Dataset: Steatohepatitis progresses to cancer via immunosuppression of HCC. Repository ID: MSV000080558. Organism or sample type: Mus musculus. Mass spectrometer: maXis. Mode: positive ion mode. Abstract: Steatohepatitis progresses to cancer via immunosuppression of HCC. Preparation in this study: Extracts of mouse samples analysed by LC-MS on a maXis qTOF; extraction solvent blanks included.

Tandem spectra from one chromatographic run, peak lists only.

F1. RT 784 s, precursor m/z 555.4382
555.439:100.0, 553.422:1.7, 553.345:1.6, 539.530:3.3, 539.465:1.6, 538.521:8.4, 537.509:3.7, 536.507:2.9, 521.513:4.4, 520.510:3.6, 512.291:1.9, 511.284:4.4, 452.361:6.8, 368.820:1.6, 318.208:1.6, 301.284:1.5, 289.096:1.6, 285.160:2.3, 284.298:4.4, 276.133:15.0, 270.283:8.0, 252.270:3.3, 241.282:1.8, 219.062:2.2, 203.119:1.8, 187.074:3.0, 144.936:1.8, 142.937:13.4

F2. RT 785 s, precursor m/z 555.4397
555.438:100.0, 553.437:2.6, 539.526:2.1, 539.441:1.6, 538.523:7.3, 538.475:2.5, 537.504:2.5, 536.506:3.4, 512.287:2.8, 511.282:5.5, 453.342:3.0, 452.361:4.9, 290.088:1.5, 282.278:2.4, 281.255:1.5, 277.138:2.7, 276.130:4.0, 270.272:3.2, 262.782:1.5, 252.269:2.0, 219.067:1.8, 195.131:1.6, 187.069:3.1, 159.969:1.8, 143.084:1.8, 142.938:9.1, 127.076:2.1, 117.964:1.6

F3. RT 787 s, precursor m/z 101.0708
101.071:100.0, 100.116:11.3, 100.076:6.9

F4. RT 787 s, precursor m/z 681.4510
681.450:100.0, 679.784:3.3, 679.514:8.4, 678.515:39.1, 678.422:2.5, 678.364:2.7, 677.521:3.5, 677.399:2.6, 674.939:2.4, 659.509:2.1, 588.857:2.5, 580.440:1.7, 572.474:2.0, 537.442:2.5, 497.884:1.9, 399.313:2.0, 390.692:2.2, 386.945:2.7, 374.189:2.3, 357.202:1.9, 356.143:1.7, 353.144:1.9, 285.815:1.7, 284.861:1.7, 253.166:3.6, 209.048:1.7, 202.123:3.4, 128.037:2.9

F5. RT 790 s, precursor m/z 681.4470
681.453:100.0, 679.619:4.1, 679.513:17.6, 679.430:8.2, 679.182:5.1, 679.133:4.1, 678.509:28.3, 677.507:15.4, 660.401:3.9, 659.493:5.1, 636.933:4.4, 556.433:3.9, 506.288:3.8, 419.279:4.1, 350.184:3.8, 334.912:5.4, 287.169:5.0, 279.156:5.0, 242.123:4.7, 232.164:3.6, 223.130:5.4, 218.082:3.8, 215.131:4.7, 202.126:12.0, 149.134:3.6, 141.090:7.6, 89.044:4.7, 79.058:5.0

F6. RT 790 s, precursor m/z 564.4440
564.440:100.0, 562.452:15.4, 561.387:4.9, 550.479:3.1, 549.416:17.3, 548.409:30.6, 548.354:6.0, 535.399:3.3, 526.743:2.9, 521.387:5.1, 520.400:5.6, 520.380:4.3, 504.380:2.8, 469.366:3.7, 439.399:3.1, 439.357:4.5, 438.343:16.2, 407.199:3.1, 311.313:2.8, 309.138:2.8, 294.116:3.4, 264.274:5.7, 217.145:4.1, 202.123:14.9, 175.101:2.8, 173.088:5.2, 164.931:3.2, 150.106:2.9

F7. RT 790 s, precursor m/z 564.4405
564.441:100.0, 562.491:3.8, 562.442:27.5, 562.344:2.4, 561.707:1.8, 561.488:5.4, 550.432:2.2, 549.413:13.9, 548.411:22.5, 537.405:1.3, 532.525:2.0, 520.381:7.7, 476.405:1.3, 439.347:1.8, 438.351:8.2, 310.144:1.3, 309.144:1.4, 281.258:1.3, 264.273:1.4, 255.079:1.5, 246.152:1.4, 240.137:1.5, 219.133:1.3, 217.148:4.0, 202.122:9.4, 174.094:2.0, 164.917:1.6, 101.073:1.4

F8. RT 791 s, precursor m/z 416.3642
416.365:100.0, 414.352:4.2, 414.268:3.0, 410.380:3.4, 374.203:2.6, 310.100:2.6, 308.193:3.3, 253.985:2.6, 219.144:3.7, 207.101:2.9, 205.124:7.3, 191.222:2.9, 191.107:13.3, 189.160:2.7, 177.090:7.3, 164.116:3.0, 164.084:2.8, 153.167:2.8, 153.054:3.2, 151.074:68.2, 150.065:17.7, 137.063:3.4, 136.082:2.8, 127.146:2.7, 117.032:2.7, 115.053:3.6, 106.063:3.6, 83.083:3.4

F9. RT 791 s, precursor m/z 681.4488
681.451:100.0, 679.518:33.1, 679.493:22.1, 679.444:28.6, 678.596:10.1, 678.517:79.9, 677.501:13.0, 662.488:9.4, 659.520:14.6, 658.999:9.4, 644.212:11.4, 633.262:12.7, 610.078:9.1, 595.456:9.1, 454.765:13.0, 452.346:9.1, 404.317:11.4, 397.215:10.4, 355.243:9.1, 315.097:10.1, 268.156:9.1, 235.164:9.4, 202.126:16.9, 202.085:9.1, 174.094:8.8, 161.082:10.7, 146.024:10.1, 142.939:10.4

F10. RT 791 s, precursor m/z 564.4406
564.441:100.0, 562.524:2.4, 562.440:16.8, 562.337:2.3, 562.121:1.6, 561.488:3.5, 561.421:2.3, 550.414:4.2, 549.415:16.2, 549.281:1.5, 548.409:30.3, 534.378:2.2, 520.380:3.5, 469.415:1.3, 438.341:5.7, 361.200:1.3, 324.163:1.4, 322.143:1.7, 313.275:1.3, 293.136:1.5, 264.269:1.4, 217.150:3.1, 216.136:1.8, 202.121:6.8, 188.107:2.6, 175.989:1.5, 174.090:1.4, 95.087:1.3

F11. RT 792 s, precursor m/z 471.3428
471.339:100.0, 469.363:4.9, 469.292:13.7, 469.240:5.5, 468.513:5.2, 462.181:5.2, 456.429:9.1, 456.303:6.8, 411.327:6.8, 400.740:5.9, 397.283:7.2, 336.113:10.7, 322.059:6.8, 299.253:5.9, 297.240:7.8, 255.012:8.1, 251.989:5.5, 234.153:7.5, 185.133:8.1, 184.892:6.5, 119.004:3.9, 104.994:9.8

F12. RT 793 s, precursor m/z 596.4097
596.407:95.6, 593.481:11.9, 513.339:12.3, 512.314:42.7, 511.291:4.7, 460.263:4.7, 444.249:6.8, 407.282:4.7, 390.219:8.2, 378.203:15.3, 377.196:4.7, 361.169:4.9, 348.153:9.6, 338.179:9.2, 334.140:6.7, 323.152:30.1, 322.149:4.7, 321.142:5.2, 310.305:4.9, 255.134:4.9, 205.106:12.5, 204.101:100.0, 191.107:6.8, 188.074:8.8, 177.118:5.6, 177.051:7.9, 142.945:11.0, 117.092:5.2

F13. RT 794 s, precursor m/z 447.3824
447.378:100.0, 445.374:12.5, 445.234:6.8, 430.378:18.3, 429.373:52.3, 401.379:10.2, 400.250:5.9, 373.318:6.4, 307.303:7.8, 289.286:10.0, 268.039:5.1, 220.216:5.3, 191.182:5.7, 191.107:11.5, 181.085:20.2, 177.090:8.9, 166.088:5.5, 165.091:96.8, 164.084:7.0, 163.074:37.4, 158.108:5.3, 149.137:7.0, 139.075:31.4, 137.086:11.5, 135.080:20.0, 123.078:5.7, 113.105:5.7, 100.118:5.5

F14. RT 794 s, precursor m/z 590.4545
590.455:100.0, 588.531:4.3, 588.393:1.8, 587.549:5.8, 576.429:5.3, 575.424:6.9, 574.426:17.9, 561.435:1.8, 561.403:2.0, 560.409:2.6, 547.399:5.9, 546.400:4.9, 529.312:1.8, 389.242:2.1, 383.177:2.3, 322.145:2.7, 314.105:1.8, 310.308:3.3, 296.129:2.9, 277.094:2.1, 233.172:2.1, 217.143:2.0, 203.125:2.5, 202.125:8.9, 195.070:1.9, 188.109:1.8, 174.092:2.1, 87.041:1.8

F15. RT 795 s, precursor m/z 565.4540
565.451:100.0, 563.515:7.0, 563.472:9.5, 563.410:6.3, 562.515:6.0, 562.476:8.5, 562.439:9.7, 549.411:6.2, 549.378:5.7, 548.413:23.2, 545.500:6.9, 544.500:16.3, 520.375:5.1, 519.429:5.1, 439.343:5.4, 420.355:5.3, 310.242:6.0, 282.283:12.0, 280.119:5.3, 265.272:15.9, 264.268:13.2, 217.146:8.7, 216.139:7.6, 202.125:7.0, 202.091:5.4, 192.107:6.6, 174.090:7.5, 94.072:5.6

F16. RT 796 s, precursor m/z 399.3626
399.359:100.0, 397.377:3.6, 397.242:3.6, 381.355:18.0, 379.311:3.4, 341.313:4.5, 335.164:4.5, 319.312:3.4, 299.170:4.1, 221.225:2.9, 219.086:3.4, 208.913:3.9, 207.217:3.6, 191.140:3.1, 179.143:3.6, 177.122:3.3, 173.126:6.8, 164.959:5.1, 147.118:3.1, 145.104:4.1, 144.094:5.7, 131.084:3.6, 123.086:3.4, 110.065:4.5, 109.098:3.8, 109.066:17.5, 97.100:4.1, 97.066:43.1

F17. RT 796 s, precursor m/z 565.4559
565.449:100.0, 563.432:26.3, 562.494:13.8, 562.446:30.1, 550.522:11.5, 548.408:52.9, 547.532:10.3, 545.514:15.7, 544.519:40.0, 536.400:14.7, 527.486:12.2, 520.374:15.1, 438.341:30.4, 425.273:10.3, 381.144:10.9, 327.343:10.9, 285.174:10.9, 282.278:39.1, 265.271:10.9, 264.271:75.6, 263.241:9.3, 252.275:10.3, 217.149:13.1, 202.122:17.9, 188.106:15.1, 172.076:10.3, 161.087:12.5, 101.072:11.5

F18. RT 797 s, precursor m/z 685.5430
685.542:82.6, 683.867:5.9, 683.521:100.0, 683.377:6.2, 682.475:11.9, 681.527:4.3, 665.051:5.3, 651.551:3.8, 608.459:3.8, 595.411:4.1, 562.037:5.9, 561.477:4.1, 520.493:4.1, 506.527:3.8, 504.435:4.0, 430.235:5.3, 418.310:4.0, 400.338:5.7, 397.315:4.5, 326.264:4.1, 269.227:4.3, 264.241:4.0, 246.155:4.5, 230.158:4.8, 207.166:3.6, 202.117:7.7, 174.069:4.0, 98.034:4.5

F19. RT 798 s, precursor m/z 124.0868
124.086:100.0, 83.059:2.9

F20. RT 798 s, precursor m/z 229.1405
229.142:100.0, 188.081:9.9, 182.892:9.9, 163.973:11.8, 145.955:13.2, 145.928:15.6, 129.970:10.4

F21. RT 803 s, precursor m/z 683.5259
683.523:100.0, 681.580:17.1, 681.506:16.6, 681.208:6.8, 680.555:9.8, 680.502:19.1, 680.459:14.6, 679.492:5.8, 669.505:5.5, 562.231:6.5, 469.363:5.5, 425.150:5.3, 421.153:6.5, 403.289:12.6, 361.148:5.3, 347.173:8.3, 345.199:6.3, 313.227:9.8, 312.269:7.6, 298.976:7.1, 292.215:5.5, 268.171:6.3, 233.172:6.5, 226.158:7.1, 216.138:7.8, 201.141:7.8, 165.803:5.5, 163.114:5.3

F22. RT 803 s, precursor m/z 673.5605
673.563:100.0, 671.540:15.8, 671.426:8.5, 670.831:3.6, 670.500:19.2, 669.521:4.1, 652.527:4.6, 635.420:4.1, 626.185:4.4, 526.509:6.9, 511.308:4.8, 485.382:4.1, 435.254:4.3, 371.256:10.9, 370.260:4.6, 356.261:4.3, 335.872:3.6, 322.251:3.9, 317.271:4.3, 290.183:6.2, 280.253:5.0, 272.183:6.2, 262.087:4.1, 242.889:5.3, 237.093:5.3, 183.117:4.6, 151.081:6.2, 127.070:4.6

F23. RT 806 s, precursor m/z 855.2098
855.203:100.0, 853.585:6.6, 853.463:5.0, 853.063:5.1, 852.657:3.9, 852.604:4.9, 851.651:6.5, 851.563:3.3, 834.275:3.8, 810.041:3.9, 800.182:3.4, 799.441:3.5, 657.439:6.5, 655.088:3.9, 501.288:3.8, 446.131:3.4, 444.314:3.4, 398.263:3.3, 373.098:8.4, 372.975:3.4, 372.098:3.3, 371.106:5.2, 356.069:9.6, 271.131:4.0, 223.065:6.0, 149.133:3.4, 129.099:3.2, 121.098:3.2

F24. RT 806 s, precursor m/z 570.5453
570.549:100.0, 568.418:6.1, 567.950:4.7, 567.572:5.9, 567.535:5.6, 567.469:8.3, 554.548:5.4, 553.839:5.6, 552.530:50.9, 551.496:6.6, 550.523:5.2, 535.526:7.1, 534.506:8.2, 397.398:5.4, 326.305:9.5, 308.296:7.6, 302.305:12.5, 286.226:4.5, 284.293:16.5, 280.300:6.2, 268.269:18.8, 267.293:6.8, 266.287:6.4, 251.238:4.7, 249.104:5.6, 204.138:4.7, 167.145:6.2, 123.996:5.9

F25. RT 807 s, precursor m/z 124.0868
124.086:100.0, 83.060:5.6

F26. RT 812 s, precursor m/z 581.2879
581.284:27.0, 579.481:4.2, 579.421:7.6, 579.276:2.9, 578.524:5.1, 578.459:9.8, 564.284:3.8, 562.521:3.0, 511.295:3.1, 494.373:2.7, 470.370:5.2, 456.309:2.7, 454.360:3.5, 453.367:23.6, 452.740:2.7, 452.358:100.0, 349.999:3.5, 323.187:2.6, 303.223:4.9, 301.222:4.8, 283.280:2.7, 239.107:4.9, 225.009:3.8, 208.016:3.3, 199.129:4.0, 164.920:4.7, 142.938:3.6, 92.934:3.2

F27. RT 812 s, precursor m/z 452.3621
452.363:100.0, 450.417:2.5, 450.356:2.3, 449.165:3.0, 423.196:1.6, 421.769:6.4, 415.217:2.9, 413.262:2.6, 409.258:2.8, 348.989:2.8, 245.997:3.3, 187.065:3.9, 186.061:6.2, 183.936:3.6, 176.156:4.6, 155.116:3.2

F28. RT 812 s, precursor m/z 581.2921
581.286:28.2, 579.582:4.0, 579.450:10.1, 579.242:4.8, 578.586:3.4, 578.456:12.1, 544.519:4.8, 539.271:3.1, 512.299:3.4, 454.366:5.6, 453.360:33.1, 452.362:100.0, 416.383:3.4, 303.227:4.3, 302.217:3.6, 301.212:8.1, 265.142:3.4, 262.247:6.0, 243.941:3.3, 213.085:4.0, 205.123:4.6, 196.161:3.0, 189.117:3.4, 187.067:3.7, 186.065:4.6, 165.097:5.8, 164.916:3.3, 137.133:3.4

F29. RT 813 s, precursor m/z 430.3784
430.379:100.0, 411.362:2.0, 401.350:2.6, 387.358:1.6, 289.213:2.3, 277.212:1.8, 261.183:3.1, 233.155:3.3, 219.135:2.6, 215.144:3.6, 205.122:5.9, 191.104:4.6, 189.123:1.7, 179.107:2.0, 177.088:4.8, 176.081:3.8, 166.095:5.8, 165.090:71.4, 164.112:1.8, 164.082:7.9, 163.102:1.8, 149.096:6.7, 139.072:1.6, 137.098:2.1, 136.091:1.5, 131.086:2.0, 121.102:2.3, 90.974:2.0

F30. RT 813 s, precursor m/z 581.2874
581.292:15.8, 579.468:5.2, 578.460:6.3, 520.507:3.1, 454.371:5.5, 453.374:12.8, 453.141:3.1, 452.359:100.0, 452.272:3.7, 452.126:2.9, 425.820:3.0, 392.216:3.1, 341.345:3.0, 314.327:3.4, 301.222:2.9, 294.285:3.7, 243.114:2.9, 212.065:2.9, 204.097:3.6, 202.122:3.4, 201.121:2.7, 186.060:2.8, 172.927:2.9, 164.918:11.3, 164.111:4.5, 145.099:3.1, 120.088:3.6, 109.101:2.8

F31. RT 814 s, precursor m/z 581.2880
581.288:15.0, 579.439:8.6, 579.340:8.1, 579.308:5.7, 578.533:5.2, 578.472:9.3, 533.266:7.1, 531.882:5.7, 454.352:6.2, 453.364:32.2, 452.360:100.0, 452.307:11.9, 358.157:6.0, 344.982:5.5, 302.194:4.5, 295.038:6.2, 294.204:9.0, 293.229:4.8, 221.117:4.8, 202.057:6.0, 175.150:5.5, 165.091:5.2, 164.921:6.0, 161.133:5.7, 127.145:6.9, 116.962:8.3, 100.083:7.4, 81.068:7.9

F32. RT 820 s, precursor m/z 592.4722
592.474:83.7, 590.473:100.0, 590.393:4.6, 590.310:1.6, 589.576:2.3, 589.448:3.2, 578.328:1.6, 577.440:6.1, 576.442:12.1, 563.414:1.6, 549.416:4.7, 548.415:6.7, 534.616:1.6, 532.426:3.1, 529.286:1.5, 522.418:2.4, 385.213:2.7, 313.224:1.8, 310.315:2.2, 230.157:2.9, 218.155:1.7, 217.149:2.3, 202.125:6.0, 195.805:1.9, 189.103:1.7, 149.135:1.6, 142.939:1.6, 125.057:1.6

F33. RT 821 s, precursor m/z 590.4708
590.474:100.0, 588.550:7.4, 588.444:5.2, 587.534:14.2, 587.495:9.5, 586.911:2.3, 586.716:2.6, 578.442:2.7, 577.441:8.9, 576.438:14.0, 570.502:3.8, 549.414:2.7, 548.427:3.4, 532.422:2.6, 434.668:2.4, 385.198:4.5, 348.249:2.4, 335.160:2.5, 279.012:2.7, 236.133:2.3, 214.127:2.7, 202.123:3.2, 200.147:2.5, 188.108:7.0, 186.099:2.3, 174.084:3.4, 164.921:2.6, 151.113:2.5

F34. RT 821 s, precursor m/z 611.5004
611.499:100.0, 609.489:25.6, 609.340:3.8, 608.676:12.3, 608.478:5.0, 608.422:13.0, 592.460:3.1, 590.474:3.1, 520.729:3.7, 520.587:4.0, 512.416:5.4, 511.462:3.2, 511.406:3.2, 461.208:3.9, 447.213:3.4, 370.232:9.7, 362.188:3.5, 312.728:5.4, 282.316:3.3, 263.162:5.7, 263.128:3.2, 259.010:3.8, 235.198:3.2, 223.092:3.8, 149.095:3.0, 139.074:3.1, 131.083:2.9, 117.089:3.0

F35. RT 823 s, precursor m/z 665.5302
665.530:100.0, 663.631:2.8, 663.524:7.7, 663.463:7.5, 663.117:3.7, 662.973:2.5, 662.772:2.4, 662.599:4.0, 662.554:3.4, 653.466:1.9, 650.561:2.3, 631.710:2.0, 628.490:2.5, 565.312:1.9, 555.358:2.0, 481.349:2.2, 446.292:2.2, 438.297:2.3, 408.938:2.1, 369.236:2.8, 345.177:1.8, 337.286:1.8, 325.239:6.9, 307.160:3.4, 299.142:2.0, 263.138:2.1, 139.075:1.9, 87.058:3.1

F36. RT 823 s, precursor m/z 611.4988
611.503:100.0, 609.748:4.5, 609.679:9.8, 609.486:29.0, 609.420:11.5, 609.151:3.5, 608.731:6.6, 608.678:5.8, 608.540:6.2, 608.419:22.3, 601.259:4.3, 567.487:3.5, 550.034:5.2, 539.568:3.4, 534.327:3.5, 473.392:3.4, 370.255:4.1, 370.224:6.0, 333.175:2.8, 331.249:4.2, 331.206:3.3, 308.115:4.5, 287.204:4.7, 282.322:17.2, 275.877:3.9, 265.311:3.9, 226.867:5.8, 149.096:4.9

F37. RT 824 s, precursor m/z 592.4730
592.472:96.6, 590.472:100.0, 589.486:6.7, 589.457:7.0, 582.650:3.3, 581.831:4.5, 578.441:4.7, 577.441:8.2, 576.443:27.1, 574.423:4.4, 563.437:5.3, 548.411:10.5, 517.398:3.2, 511.425:3.6, 386.217:3.3, 351.212:3.3, 337.129:3.9, 307.125:3.2, 299.011:3.5, 266.113:3.2, 241.076:3.5, 230.153:3.8, 219.103:3.3, 217.106:3.2, 202.122:6.9, 188.112:4.1, 165.111:3.5, 157.936:3.9

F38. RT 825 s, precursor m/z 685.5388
685.537:100.0, 683.526:5.0, 683.467:9.5, 682.577:5.5, 682.452:8.4, 670.432:8.9, 666.697:5.0, 650.632:7.0, 648.440:4.7, 648.103:4.7, 632.489:5.0, 628.768:4.7, 609.821:4.3, 537.197:6.3, 485.405:4.5, 467.306:4.5, 445.394:6.8, 375.237:4.3, 370.242:5.5, 293.193:5.9, 285.222:4.3, 281.144:5.4, 277.149:6.3, 263.167:7.2, 263.138:4.8, 110.071:5.4, 101.069:13.1

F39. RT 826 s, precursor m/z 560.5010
560.499:100.0, 558.457:4.9, 557.475:11.1, 557.414:1.7, 557.302:4.3, 557.248:1.8, 553.088:2.4, 542.502:2.0, 528.469:1.5, 513.282:1.7, 503.987:1.8, 492.878:1.9, 475.376:1.3, 415.289:1.4, 406.219:1.8, 396.220:1.9, 380.735:2.8, 360.198:1.7, 355.129:1.8, 330.834:1.5, 326.871:1.9, 324.152:2.4, 206.143:1.9, 190.023:1.8, 184.883:1.5, 158.961:3.5, 139.037:1.9, 125.103:2.0

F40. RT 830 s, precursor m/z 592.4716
592.471:100.0, 590.474:30.4, 589.548:4.6, 589.478:4.8, 589.412:12.6, 578.439:5.9, 577.442:24.2, 576.435:40.8, 572.511:4.1, 548.470:4.5, 548.408:13.5, 310.313:5.6, 293.133:4.3, 270.108:3.7, 268.097:3.1, 257.107:3.4, 255.098:3.1, 229.140:4.1, 217.149:10.4, 216.135:5.2, 204.918:3.8, 202.126:16.5, 188.107:8.3, 183.083:5.5, 164.911:3.3, 160.097:3.3, 133.098:3.1, 90.977:3.3

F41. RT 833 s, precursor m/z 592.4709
592.471:100.0, 590.471:7.6, 590.419:1.3, 589.525:1.4, 589.461:1.6, 589.402:1.0, 578.444:2.2, 577.443:12.6, 577.343:1.0, 576.439:34.1, 573.387:0.9, 564.432:1.5, 551.753:0.9, 550.420:1.3, 549.410:1.9, 548.402:4.6, 532.417:1.8, 520.386:1.1, 310.307:0.9, 294.117:1.0, 217.148:3.4, 203.131:2.5, 202.123:9.5, 201.116:1.0, 199.153:1.0, 188.106:2.7, 175.092:1.1, 174.091:1.9

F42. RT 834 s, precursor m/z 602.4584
602.456:100.0, 600.492:8.2, 599.518:12.6, 599.470:9.9, 544.377:4.7, 516.344:6.8, 502.325:4.8, 483.833:3.8, 474.304:5.9, 460.291:7.3, 458.304:3.9, 447.275:4.2, 446.257:4.8, 432.257:6.3, 429.414:4.0, 362.181:4.3, 349.206:4.0, 348.157:4.4, 345.237:4.3, 334.151:3.7, 323.162:4.2, 322.205:3.9, 321.136:4.8, 308.133:4.3, 294.141:4.5, 293.142:4.9, 272.178:4.3, 263.056:3.7

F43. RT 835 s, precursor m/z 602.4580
602.454:100.0, 600.557:5.9, 599.551:7.0, 587.444:4.9, 544.376:9.9, 516.344:12.0, 504.328:4.7, 502.328:13.1, 446.284:3.9, 404.247:4.5, 404.218:7.6, 390.206:4.7, 348.191:4.0, 348.160:8.5, 321.143:12.3, 320.163:5.0, 310.175:3.8, 309.134:5.4, 308.172:5.4, 308.130:4.7, 295.151:3.8, 294.149:11.7, 291.132:4.5, 276.131:3.8, 254.150:6.1, 249.803:5.5, 201.116:4.0, 146.093:3.8

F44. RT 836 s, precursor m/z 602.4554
602.457:100.0, 600.541:2.9, 599.549:3.5, 599.485:7.4, 587.421:5.3, 573.406:3.8, 544.394:2.9, 517.347:3.3, 496.800:2.9, 475.302:3.2, 474.308:2.3, 461.296:6.4, 460.282:3.2, 446.261:5.4, 391.207:2.7, 376.198:2.5, 349.188:2.3, 348.160:4.4, 335.159:4.1, 332.192:4.3, 323.145:4.4, 322.137:4.8, 321.136:6.3, 306.139:2.9, 293.145:4.2, 290.118:2.1, 240.044:2.4, 159.081:2.7

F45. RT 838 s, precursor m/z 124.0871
124.087:100.0, 124.041:9.9, 123.965:4.8, 123.093:14.7

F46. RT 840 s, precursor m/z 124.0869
124.087:100.0, 124.041:5.4, 123.967:6.1, 123.092:20.0

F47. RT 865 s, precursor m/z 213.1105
213.114:100.0, 187.117:7.7, 143.059:5.5, 133.062:9.4, 130.082:12.3

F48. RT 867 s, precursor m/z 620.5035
620.500:100.0, 618.542:3.0, 618.488:6.4, 618.428:7.0, 617.497:5.6, 617.423:3.7, 617.200:2.9, 606.132:2.9, 605.472:16.6, 605.410:2.9, 604.478:20.1, 576.451:8.9, 576.395:3.3, 575.527:3.0, 536.151:3.2, 462.428:2.9, 456.305:4.5, 324.159:2.8, 284.804:2.8, 283.279:3.0, 282.282:2.8, 278.153:2.9, 266.149:3.3, 230.152:2.8, 207.794:4.4, 202.123:6.4, 196.871:4.3, 177.061:3.3

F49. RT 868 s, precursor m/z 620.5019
620.505:100.0, 618.498:7.3, 617.480:4.9, 605.468:13.3, 604.469:34.2, 591.456:4.1, 589.887:2.8, 576.441:5.5, 518.589:3.1, 448.285:2.8, 422.018:3.2, 396.917:3.4, 343.889:3.8, 340.775:3.0, 337.331:2.6, 282.141:2.7, 255.274:2.6, 249.091:3.4, 226.949:5.0, 217.142:6.3, 216.141:6.8, 215.135:2.6, 210.960:3.5, 187.086:2.9, 174.093:4.0, 172.079:3.1, 171.103:2.9, 167.082:2.8

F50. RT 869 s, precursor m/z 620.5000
620.503:100.0, 618.479:4.7, 617.501:2.8, 617.473:3.2, 617.421:2.8, 610.025:1.9, 606.469:4.9, 605.478:18.1, 604.465:18.8, 592.477:3.3, 591.443:3.7, 590.659:2.0, 578.422:2.2, 577.445:4.8, 576.438:6.0, 562.415:3.0, 553.012:2.3, 432.331:1.9, 429.390:2.8, 333.135:1.9, 285.018:2.3, 228.800:2.8, 226.953:1.8, 219.148:1.9, 217.161:2.1, 202.121:2.9, 188.105:3.2, 174.096:3.2

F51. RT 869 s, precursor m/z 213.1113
213.113:100.0
